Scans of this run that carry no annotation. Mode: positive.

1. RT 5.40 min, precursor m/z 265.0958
167.061  1104
185.070  231
206.083  6469
207.090  2038
219.091  1621
235.086  597
247.087  2314
248.090  654
265.097  9999

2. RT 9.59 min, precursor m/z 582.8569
395.232  9999
395.735  4834
396.236  1413
396.736  325
404.239  5102
404.742  2536
405.241  905
582.858  5707

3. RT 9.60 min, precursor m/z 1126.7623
376.259  9999
377.262  2362
378.265  283
394.270  304
751.510  2593
752.514  1148
753.514  218

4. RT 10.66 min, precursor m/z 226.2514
83.084  324
226.252  9999

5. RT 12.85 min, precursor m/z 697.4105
166.087  528
697.414  9999

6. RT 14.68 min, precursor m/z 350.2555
85.100  687
112.026  1872
112.990  969
131.000  4834
149.010  876
223.046  867
231.141  973
239.237  1012
295.193  4509
296.199  923
313.204  2556
313.272  1390
331.217  1478
350.255  9999

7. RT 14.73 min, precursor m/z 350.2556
95.085  716
112.029  1952
112.990  1152
131.001  4770
149.012  1269
223.049  1367
231.144  1321
239.237  2097
295.195  4890
296.197  682
313.205  2311
313.275  1860
314.279  769
331.216  1257
350.257  9999

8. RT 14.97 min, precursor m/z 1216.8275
294.280  409
325.274  306
563.504  9999
564.507  3960
565.509  854
704.522  9066
705.526  3591
706.532  722

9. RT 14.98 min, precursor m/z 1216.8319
294.279  478
563.503  9999
564.507  3835
565.511  698
704.521  9232
705.524  3571
706.528  1051

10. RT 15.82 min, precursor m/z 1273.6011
581.242  1420
582.246  408
637.304  9999
638.307  3386
639.311  653
1273.601  4751

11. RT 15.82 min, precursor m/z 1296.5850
637.304  810
638.307  314
659.286  9999
659.788  282
660.290  3615
661.293  761
974.945  359
975.456  297
977.435  1324
977.937  1385
978.436  882
978.939  343
1292.572  294
1293.082  775
1293.584  893
1293.914  220
1294.090  826
1294.593  496
1296.586  3984

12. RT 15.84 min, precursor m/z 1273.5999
581.242  1504
582.246  458
637.305  9999
638.309  3393
639.311  617
1273.601  5156

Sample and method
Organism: Burkholderia
Acquired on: impact
Preparation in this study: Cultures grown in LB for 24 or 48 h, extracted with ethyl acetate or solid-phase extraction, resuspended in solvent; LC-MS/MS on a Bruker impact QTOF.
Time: 48 h
Extract: ethyl acetate
Medium: LB
Strain: Burkholderia dolosa AU0645
Dataset: Burkholderia trimethoprim LB
Keywords: Burkholderia, Trimethoprim
